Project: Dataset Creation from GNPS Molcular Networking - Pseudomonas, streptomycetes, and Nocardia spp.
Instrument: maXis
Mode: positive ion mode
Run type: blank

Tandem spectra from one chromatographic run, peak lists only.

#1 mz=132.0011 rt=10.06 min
(56.965, 37) (62.983, 57) (69.034, 16) (78.997, 40) (80.993, 100)
(82.981, 18) (85.029, 13) (86.096, 20) (86.975, 13) (88.014, 74)
(88.953, 13) (88.983, 12) (88.994, 24) (90.988, 34) (91.055, 20)
(99.003, 64) (104.008, 50) (106.027, 16) (108.989, 34) (118.983, 23)
(122.020, 29) (126.998, 30)

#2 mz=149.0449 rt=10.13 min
(56.964, 10) (60.986, 12) (66.019, 75) (68.982, 100) (69.983, 15)
(73.047, 11) (75.026, 13) (82.014, 44) (86.993, 85) (88.013, 18)
(96.988, 21) (99.003, 18) (100.025, 21) (104.009, 13) (105.004, 20)
(106.005, 24) (110.009, 34) (110.061, 19) (122.021, 13) (124.015, 53)
(128.019, 33) (133.013, 20)

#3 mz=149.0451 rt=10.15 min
(64.978, 13) (66.019, 43) (68.982, 100) (69.983, 15) (73.047, 16)
(75.027, 12) (80.994, 14) (82.014, 49) (86.993, 65) (96.988, 12)
(99.003, 10) (100.024, 14) (100.998, 7) (105.004, 23) (106.004, 29)
(110.009, 31) (110.060, 19) (118.036, 8) (124.016, 40) (128.019, 12)
(132.004, 11) (133.014, 10)

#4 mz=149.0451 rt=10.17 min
(66.019, 37) (68.982, 100) (69.982, 8) (73.047, 20) (75.026, 27)
(78.997, 11) (80.993, 18) (82.014, 48) (86.993, 54) (88.015, 12)
(96.987, 10) (100.025, 18) (100.999, 11) (105.003, 21) (106.005, 16)
(110.009, 33) (110.059, 14) (111.011, 9) (122.019, 10) (124.016, 54)
(128.020, 31) (133.013, 46)

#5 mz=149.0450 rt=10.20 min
(56.965, 9) (64.978, 10) (66.019, 37) (68.982, 100) (69.983, 9)
(73.047, 28) (75.026, 10) (80.993, 22) (82.014, 43) (86.993, 63)
(88.014, 14) (96.989, 29) (100.025, 9) (105.003, 17) (106.004, 17)
(110.008, 27) (110.060, 11) (120.990, 14) (122.019, 14) (124.015, 54)
(128.020, 23) (133.013, 17)

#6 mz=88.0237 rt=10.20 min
(55.936, 7) (55.979, 6) (56.965, 36) (60.044, 8) (60.956, 7)
(60.973, 6) (65.965, 6) (68.049, 10) (70.065, 100) (72.937, 82)
(78.998, 6) (80.941, 7) (81.938, 22) (82.981, 18) (83.992, 8)

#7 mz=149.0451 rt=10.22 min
(66.019, 55) (67.019, 16) (68.982, 100) (69.984, 11) (73.046, 11)
(75.027, 9) (78.996, 11) (80.994, 18) (82.014, 46) (84.959, 18)
(86.993, 92) (93.036, 14) (96.989, 36) (99.003, 10) (105.003, 13)
(106.005, 24) (110.009, 40) (110.061, 13) (122.020, 9) (124.015, 63)
(128.019, 44) (133.013, 15)

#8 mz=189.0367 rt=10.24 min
(66.019, 18) (68.982, 16) (70.065, 18) (71.073, 26) (82.014, 30)
(84.960, 100) (97.968, 40) (100.024, 17) (100.933, 28) (110.009, 24)
(114.971, 24) (118.943, 49) (121.968, 21) (128.020, 39) (128.939, 18)
(133.014, 23) (136.952, 26) (142.124, 20) (149.046, 38) (151.025, 39)
(167.057, 26) (169.036, 42)

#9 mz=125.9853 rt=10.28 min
(56.965, 5) (69.069, 4) (78.035, 4) (79.054, 8) (80.049, 5)
(82.015, 3) (82.065, 4) (82.980, 3) (84.960, 100) (96.044, 4)
(96.081, 22) (97.085, 3) (102.971, 3) (105.045, 3) (110.060, 2)
(110.976, 4) (116.930, 2) (124.040, 8) (124.076, 18)

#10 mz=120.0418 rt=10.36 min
(65.039, 100) (66.042, 5) (72.081, 6) (78.984, 34) (79.984, 2)
(91.053, 2) (92.049, 100) (93.053, 6) (96.995, 14) (105.045, 3)
(120.045, 12)

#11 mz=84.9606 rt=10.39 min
(55.934, 16) (56.965, 12) (62.981, 17) (67.017, 11) (69.959, 17)
(70.065, 30) (71.983, 37) (72.940, 14) (78.997, 18) (80.993, 77)
(82.981, 19) (84.960, 100)

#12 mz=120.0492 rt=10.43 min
(65.039, 77) (66.034, 3) (66.042, 3) (72.081, 4) (78.985, 21)
(92.050, 100) (93.052, 9) (96.995, 12)

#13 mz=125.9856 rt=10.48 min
(56.965, 2) (69.070, 4) (79.054, 3) (80.050, 10) (81.052, 3)
(81.070, 5) (82.065, 3) (82.981, 4) (84.960, 100) (94.065, 4)
(96.045, 2) (96.081, 26) (97.077, 2) (97.083, 4) (99.002, 2)
(102.971, 4) (105.044, 3) (124.040, 6) (124.076, 15)

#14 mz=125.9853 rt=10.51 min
(56.965, 6) (69.070, 7) (77.038, 2) (78.034, 3) (79.054, 8)
(80.050, 10) (81.057, 5) (81.070, 6) (82.065, 4) (82.980, 4)
(84.044, 4) (84.960, 100) (86.060, 3) (86.992, 3) (94.067, 3)
(96.081, 25) (97.085, 4) (102.971, 3) (109.027, 2) (110.974, 3)
(124.039, 9) (124.075, 23)

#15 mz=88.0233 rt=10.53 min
(55.980, 27) (56.965, 36) (60.044, 7) (60.987, 8) (65.038, 9)
(70.065, 100) (71.070, 6) (72.937, 76) (77.999, 9) (78.985, 8)
(78.997, 7) (80.009, 9) (81.937, 26) (82.981, 30) (86.060, 9)

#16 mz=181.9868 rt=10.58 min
(56.965, 12) (67.054, 6) (84.960, 56) (95.975, 6) (97.969, 100)
(97.991, 7) (101.950, 6) (113.964, 33) (118.944, 6) (120.953, 9)
(121.064, 13) (124.075, 11) (125.021, 7) (128.940, 6) (140.959, 22)
(149.012, 7) (150.956, 11) (158.971, 33) (162.090, 9) (168.968, 6)
(174.985, 14) (176.981, 41)

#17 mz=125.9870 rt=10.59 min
(55.934, 2) (56.964, 6) (69.070, 6) (78.034, 6) (79.055, 6)
(80.050, 5) (81.057, 6) (82.014, 3) (82.065, 5) (84.960, 100)
(86.061, 3) (86.994, 3) (96.044, 4) (96.081, 30) (97.083, 3)
(97.992, 3) (100.025, 3) (100.999, 3) (109.028, 2) (110.975, 4)
(124.040, 4) (124.075, 22)

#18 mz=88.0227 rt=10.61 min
(55.981, 17) (56.965, 100) (60.959, 16) (61.007, 28) (63.023, 17)
(67.988, 22) (68.049, 18) (68.951, 17) (70.065, 87) (70.941, 13)
(71.069, 26) (72.937, 94) (76.979, 24) (78.983, 15) (82.937, 14)
(86.060, 29) (86.096, 15) (88.022, 20)

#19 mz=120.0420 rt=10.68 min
(65.039, 92) (66.034, 2) (66.042, 4) (72.081, 8) (78.985, 23)
(92.050, 100) (93.053, 7) (96.995, 9) (99.949, 3) (120.045, 14)

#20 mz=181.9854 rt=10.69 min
(70.065, 7) (84.960, 100) (91.054, 10) (93.071, 12) (97.969, 65)
(97.990, 7) (98.969, 6) (99.979, 8) (101.950, 10) (111.968, 7)
(113.963, 36) (118.944, 10) (122.069, 8) (124.076, 10) (127.980, 7)
(131.975, 6) (140.960, 23) (141.959, 11) (150.956, 7) (158.971, 14)
(168.967, 8) (176.981, 54)

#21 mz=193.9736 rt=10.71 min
(56.965, 17) (58.960, 53) (66.019, 28) (68.981, 44) (70.066, 21)
(72.081, 28) (79.054, 20) (82.014, 58) (83.975, 18) (84.960, 60)
(86.061, 17) (86.993, 36) (93.070, 21) (98.060, 18) (98.096, 27)
(110.009, 100) (111.013, 19) (120.044, 27) (128.019, 85) (135.044, 37)
(154.073, 22) (188.968, 20)

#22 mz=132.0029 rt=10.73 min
(56.965, 19) (60.987, 31) (62.982, 51) (67.054, 13) (78.997, 41)
(80.992, 34) (84.961, 22) (86.096, 33) (88.014, 24) (88.992, 11)
(90.977, 21) (90.987, 13) (97.008, 12) (99.003, 100) (104.009, 29)
(106.992, 10) (108.988, 45) (115.024, 9) (116.931, 18) (118.985, 17)
(122.020, 26) (126.997, 15)

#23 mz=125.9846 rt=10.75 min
(56.965, 6) (62.982, 2) (68.049, 3) (77.039, 2) (78.034, 3)
(79.054, 5) (80.049, 9) (81.070, 2) (82.066, 5) (82.982, 3)
(84.960, 100) (85.963, 2) (86.060, 2) (94.066, 2) (96.044, 3)
(96.081, 27) (97.991, 3) (102.971, 5) (124.040, 5) (124.076, 16)

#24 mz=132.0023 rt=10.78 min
(56.964, 29) (58.960, 21) (60.986, 46) (62.982, 35) (78.997, 48)
(80.993, 100) (84.959, 25) (86.097, 54) (88.014, 24) (88.993, 23)
(90.977, 35) (90.988, 34) (91.055, 16) (97.991, 17) (99.004, 79)
(104.009, 60) (106.992, 22) (108.988, 50) (116.932, 31) (118.984, 37)
(122.019, 23) (126.997, 46)

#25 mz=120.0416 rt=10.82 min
(65.038, 88) (66.042, 4) (72.081, 4) (77.039, 2) (78.985, 30)
(92.050, 100) (93.053, 7) (96.996, 12) (110.060, 3) (120.045, 17)

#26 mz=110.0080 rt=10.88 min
(55.982, 12) (56.964, 12) (67.042, 29) (67.935, 13) (68.982, 100)
(69.984, 15) (71.928, 15) (72.937, 53) (77.999, 11) (78.986, 10)
(82.014, 19) (82.979, 12) (86.993, 50) (87.005, 36) (90.947, 17)
(91.054, 15) (92.050, 21) (96.989, 31) (97.988, 11) (99.949, 47)
(100.943, 10) (105.004, 25)

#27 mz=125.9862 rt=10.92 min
(56.965, 7) (68.050, 3) (69.070, 5) (77.040, 3) (78.033, 4)
(79.054, 7) (80.049, 6) (81.058, 2) (82.014, 2) (82.065, 3)
(82.980, 3) (84.960, 100) (85.964, 4) (94.066, 5) (96.046, 4)
(96.081, 26) (97.085, 4) (102.970, 3) (105.048, 2) (110.976, 2)
(124.039, 11) (124.076, 16)

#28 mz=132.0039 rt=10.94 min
(60.986, 37) (62.982, 24) (69.069, 10) (78.984, 11) (78.997, 39)
(80.993, 100) (82.981, 17) (84.080, 19) (86.097, 32) (88.014, 35)
(88.952, 30) (88.982, 15) (90.977, 30) (98.975, 11) (99.003, 96)
(104.009, 22) (104.049, 10) (106.992, 13) (108.987, 49) (118.985, 33)
(122.020, 30) (126.999, 34)

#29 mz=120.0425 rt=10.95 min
(56.965, 3) (65.039, 80) (66.042, 4) (72.080, 5) (78.985, 24)
(82.014, 2) (92.050, 100) (93.054, 6) (96.995, 8) (120.044, 16)

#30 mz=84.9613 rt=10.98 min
(56.964, 29) (60.986, 21) (62.983, 18) (64.954, 15) (70.065, 100)
(71.983, 51) (72.027, 28) (80.993, 79) (81.961, 23) (82.013, 19)
(82.957, 15) (82.982, 40) (84.960, 42)

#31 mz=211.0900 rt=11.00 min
(70.065, 12) (73.011, 3) (84.960, 43) (86.096, 4) (97.991, 3)
(98.060, 4) (102.970, 2) (114.092, 2) (125.986, 4) (131.930, 1)
(138.129, 2) (155.153, 1) (167.061, 1) (169.076, 9) (176.981, 3)
(183.150, 2) (185.071, 5) (186.967, 2) (192.068, 2) (193.077, 41)
(194.081, 5) (211.087, 100)

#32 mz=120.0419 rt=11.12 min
(56.965, 3) (65.039, 83) (66.042, 4) (72.081, 8) (78.985, 33)
(92.050, 100) (93.053, 6) (96.995, 13) (120.045, 12)

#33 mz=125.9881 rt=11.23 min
(56.965, 8) (67.055, 3) (68.983, 3) (69.069, 4) (79.054, 9)
(80.049, 8) (81.057, 3) (82.066, 4) (82.980, 5) (83.060, 3)
(84.960, 100) (85.964, 3) (96.080, 19) (98.975, 4) (110.974, 3)
(124.015, 4) (124.039, 9) (124.075, 19)

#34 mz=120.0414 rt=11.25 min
(56.965, 2) (65.039, 91) (66.042, 5) (72.081, 8) (78.985, 23)
(80.993, 3) (92.050, 100) (93.053, 6) (96.996, 10) (97.994, 2)
(99.004, 2) (110.060, 3) (120.044, 14)

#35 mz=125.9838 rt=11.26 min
(55.934, 3) (56.965, 8) (62.982, 2) (66.018, 2) (67.054, 3)
(69.070, 2) (79.054, 2) (80.049, 11) (81.057, 7) (82.064, 3)
(82.980, 3) (84.960, 100) (85.963, 5) (94.064, 4) (96.081, 37)
(97.083, 2) (110.975, 4) (124.039, 4) (124.076, 18)

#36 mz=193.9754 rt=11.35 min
(58.961, 74) (66.019, 30) (68.015, 15) (68.982, 33) (69.070, 20)
(70.065, 48) (72.080, 14) (82.013, 42) (84.009, 16) (84.960, 100)
(86.993, 19) (87.993, 19) (96.987, 14) (98.061, 22) (98.098, 29)
(110.009, 87) (112.012, 18) (116.987, 16) (124.112, 14) (128.020, 34)
(135.044, 28) (136.935, 17)

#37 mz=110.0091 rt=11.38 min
(60.958, 6) (68.982, 35) (69.985, 7) (70.980, 15) (72.937, 26)
(77.999, 9) (81.938, 9) (82.065, 17) (82.980, 10) (83.974, 6)
(86.993, 26) (87.994, 5) (90.948, 16) (92.050, 15) (93.053, 5)
(95.011, 5) (95.087, 5) (95.953, 6) (96.989, 12) (97.954, 13)
(99.949, 100) (100.947, 9)

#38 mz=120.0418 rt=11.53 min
(60.974, 2) (65.039, 84) (66.041, 5) (72.081, 10) (78.984, 30)
(80.982, 2) (88.024, 2) (92.050, 100) (93.052, 4) (96.995, 10)
(99.004, 2) (120.045, 20)

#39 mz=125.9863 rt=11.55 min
(67.054, 2) (69.069, 3) (78.034, 4) (79.054, 3) (80.049, 7)
(81.057, 3) (81.070, 2) (82.981, 5) (84.960, 100) (96.045, 2)
(96.081, 20) (97.084, 2) (102.971, 3) (110.974, 2) (124.015, 2)
(124.039, 6) (124.076, 13)

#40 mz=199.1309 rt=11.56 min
(55.934, 17) (70.065, 26) (72.081, 24) (73.944, 14) (74.931, 17)
(84.959, 51) (90.948, 29) (106.993, 49) (110.009, 39) (113.986, 17)
(114.972, 100) (116.977, 14) (117.935, 33) (124.967, 25) (125.002, 28)
(128.020, 16) (128.951, 19) (135.946, 34) (140.960, 19) (158.970, 57)
(176.981, 69) (197.070, 15)

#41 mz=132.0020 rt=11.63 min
(56.965, 52) (60.987, 40) (62.982, 85) (74.023, 15) (78.997, 63)
(80.993, 100) (84.081, 12) (84.960, 22) (86.097, 38) (88.014, 65)
(88.952, 18) (88.981, 10) (88.992, 24) (90.988, 40) (97.008, 26)
(99.004, 92) (104.008, 56) (108.987, 49) (118.983, 20) (122.019, 54)
(125.003, 16) (126.998, 41)

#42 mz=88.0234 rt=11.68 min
(55.936, 19) (56.965, 83) (60.987, 15) (65.039, 11) (68.953, 13)
(69.031, 13) (70.065, 100) (71.063, 14) (72.938, 21) (78.998, 13)
(79.940, 27) (81.938, 38) (85.013, 10)

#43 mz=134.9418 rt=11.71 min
(65.039, 17) (92.050, 76) (120.044, 100)

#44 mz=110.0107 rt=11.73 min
(56.965, 15) (65.038, 10) (67.042, 17) (68.982, 69) (69.983, 21)
(70.065, 8) (70.980, 12) (72.937, 22) (80.992, 15) (81.044, 11)
(82.066, 25) (83.014, 11) (86.993, 64) (87.005, 24) (89.992, 9)
(90.947, 13) (92.049, 10) (94.050, 9) (96.989, 12) (99.948, 100)
(100.944, 10) (105.004, 15)

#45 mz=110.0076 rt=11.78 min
(55.934, 13) (55.981, 16) (56.964, 24) (67.041, 21) (67.935, 17)
(68.982, 100) (70.980, 50) (71.928, 13) (72.937, 54) (81.937, 22)
(82.065, 13) (82.980, 11) (86.993, 55) (88.992, 13) (90.947, 41)
(92.048, 13) (93.057, 13) (96.987, 11) (98.951, 12) (98.986, 19)
(99.948, 86) (102.949, 12)

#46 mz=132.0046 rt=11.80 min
(56.965, 29) (58.959, 16) (60.987, 28) (62.983, 50) (69.033, 13)
(70.066, 15) (78.997, 62) (80.993, 100) (86.097, 39) (88.014, 80)
(88.953, 26) (90.977, 27) (90.989, 19) (99.002, 41) (102.013, 14)
(104.009, 48) (108.987, 59) (112.991, 18) (118.983, 26) (118.994, 19)
(122.019, 30) (126.996, 19)

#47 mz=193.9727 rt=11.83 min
(58.961, 75) (66.019, 28) (67.019, 16) (68.016, 15) (68.981, 24)
(70.065, 52) (74.932, 12) (76.971, 15) (81.070, 14) (82.014, 34)
(84.960, 77) (86.994, 13) (91.054, 19) (97.991, 14) (98.061, 21)
(98.096, 23) (99.987, 26) (110.009, 100) (112.007, 13) (128.019, 58)
(130.019, 30) (135.045, 24)

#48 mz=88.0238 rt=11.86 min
(55.935, 7) (55.938, 10) (56.964, 54) (57.934, 7) (60.985, 6)
(62.982, 10) (70.065, 100) (71.069, 9) (71.940, 9) (72.938, 49)
(73.937, 7) (78.983, 6) (80.990, 7) (81.938, 26) (81.960, 6)
(82.980, 40)

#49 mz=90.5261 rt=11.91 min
(55.981, 24) (56.965, 100) (56.977, 17) (62.983, 31) (65.039, 67)
(66.012, 22) (71.030, 17) (72.044, 12) (72.937, 86) (73.939, 11)
(77.038, 17) (77.997, 24) (80.034, 19) (80.944, 11) (81.937, 62)
(82.014, 77) (88.077, 22)

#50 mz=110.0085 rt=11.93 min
(55.934, 16) (55.980, 18) (56.965, 34) (66.984, 8) (67.054, 15)
(67.935, 9) (68.983, 100) (69.983, 29) (70.980, 12) (72.937, 54)
(81.070, 14) (81.939, 12) (82.013, 14) (86.993, 61) (87.003, 24)
(90.948, 24) (92.050, 16) (94.991, 8) (97.992, 12) (98.951, 11)
(99.947, 48) (105.003, 10)

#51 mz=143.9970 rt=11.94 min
(60.986, 28) (62.929, 12) (62.982, 49) (64.978, 9) (71.049, 10)
(74.060, 8) (78.997, 26) (80.993, 53) (82.989, 10) (84.959, 70)
(88.076, 21) (90.989, 30) (96.081, 18) (99.003, 11) (104.009, 68)
(106.004, 15) (118.066, 28) (118.994, 9) (122.019, 100) (124.016, 58)
(124.077, 13) (142.088, 16)

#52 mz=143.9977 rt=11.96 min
(56.965, 14) (60.986, 34) (62.982, 46) (67.054, 17) (79.056, 14)
(80.993, 92) (84.960, 44) (88.075, 25) (90.989, 23) (91.055, 26)
(96.082, 15) (97.993, 15) (99.003, 31) (102.091, 33) (104.009, 100)
(106.004, 39) (118.066, 18) (118.994, 35) (122.019, 100) (124.015, 75)
(124.076, 21) (142.087, 27)

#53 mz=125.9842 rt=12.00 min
(56.965, 3) (68.013, 2) (68.982, 4) (69.070, 3) (78.034, 3)
(79.054, 6) (80.049, 5) (81.057, 6) (81.070, 2) (82.981, 3)
(84.960, 100) (85.963, 3) (86.992, 4) (94.066, 3) (96.043, 4)
(96.081, 26) (110.976, 4) (124.039, 10) (124.076, 24)

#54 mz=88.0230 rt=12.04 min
(55.933, 8) (55.981, 19) (56.965, 74) (65.040, 20) (68.050, 20)
(70.066, 100) (72.046, 13) (72.937, 70) (81.937, 28) (82.981, 17)

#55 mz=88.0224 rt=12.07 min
(55.933, 9) (55.982, 16) (56.964, 34) (57.935, 9) (62.981, 10)
(66.938, 8) (70.066, 100) (72.044, 10) (72.937, 82) (78.984, 7)
(79.942, 8) (80.993, 28) (81.937, 20) (81.958, 9) (82.981, 10)
(83.985, 9) (88.021, 10)

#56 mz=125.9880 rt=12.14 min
(56.964, 2) (69.070, 3) (77.038, 3) (79.055, 5) (80.049, 8)
(81.057, 3) (81.070, 6) (82.065, 3) (83.060, 3) (84.960, 100)
(86.993, 2) (96.081, 26) (97.077, 2) (97.083, 4) (101.026, 2)
(102.971, 3) (109.039, 2) (110.975, 4) (122.021, 3) (124.040, 2)
(124.076, 20)

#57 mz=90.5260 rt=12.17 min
(55.934, 23) (55.980, 11) (56.965, 36) (60.931, 11) (60.989, 12)
(62.022, 15) (62.930, 9) (65.005, 15) (65.038, 64) (71.029, 14)
(72.938, 71) (73.047, 13) (78.999, 8) (80.035, 28) (80.940, 9)
(80.992, 10) (81.939, 18) (82.014, 100) (88.077, 9)

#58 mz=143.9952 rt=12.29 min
(56.965, 8) (60.986, 29) (62.983, 29) (78.998, 12) (80.993, 74)
(84.960, 52) (85.065, 9) (88.076, 14) (88.993, 7) (90.988, 13)
(91.055, 9) (97.991, 7) (99.004, 18) (101.949, 9) (102.090, 16)
(104.009, 100) (106.005, 17) (118.065, 11) (122.020, 86) (124.015, 48)
(124.076, 16) (142.087, 24)

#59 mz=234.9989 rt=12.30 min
(55.934, 7) (58.960, 42) (71.086, 8) (76.971, 11) (81.070, 7)
(84.961, 9) (91.055, 7) (99.987, 100) (117.998, 15) (131.003, 14)
(152.947, 16) (169.931, 23) (170.959, 24) (176.981, 10) (178.919, 8)
(188.967, 14) (192.941, 9) (194.937, 7) (203.939, 11) (208.953, 10)
(213.925, 8) (218.937, 9)

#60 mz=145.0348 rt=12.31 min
(60.986, 23) (62.983, 32) (64.978, 16) (72.936, 7) (79.055, 8)
(80.993, 82) (81.070, 10) (82.988, 13) (84.960, 64) (88.076, 35)
(88.993, 10) (90.989, 18) (99.005, 29) (100.075, 9) (101.000, 11)
(104.009, 65) (106.005, 37) (107.008, 8) (118.066, 16) (122.019, 100)
(124.015, 92) (134.012, 12)

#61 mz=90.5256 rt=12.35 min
(55.935, 19) (55.981, 45) (56.943, 15) (56.965, 13) (60.043, 17)
(60.986, 17) (62.930, 14) (62.981, 18) (65.038, 56) (66.042, 16)
(71.068, 19) (71.929, 12) (72.044, 15) (72.937, 75) (77.039, 11)
(78.984, 28) (81.029, 12) (81.937, 32) (81.961, 33) (82.014, 100)
(82.937, 17) (88.023, 19)

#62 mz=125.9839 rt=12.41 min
(56.966, 4) (68.049, 3) (78.034, 3) (79.054, 8) (80.050, 2)
(81.057, 4) (82.064, 4) (82.980, 5) (84.960, 100) (94.065, 5)
(96.044, 3) (96.081, 22) (102.972, 3) (110.976, 5) (124.016, 3)
(124.039, 8) (124.076, 31)

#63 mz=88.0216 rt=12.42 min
(55.934, 16) (55.981, 23) (56.965, 29) (58.960, 6) (62.984, 9)
(65.038, 7) (68.050, 11) (70.065, 100) (72.937, 78) (73.048, 8)
(79.016, 5) (80.992, 7) (81.937, 12) (82.980, 16) (86.061, 15)
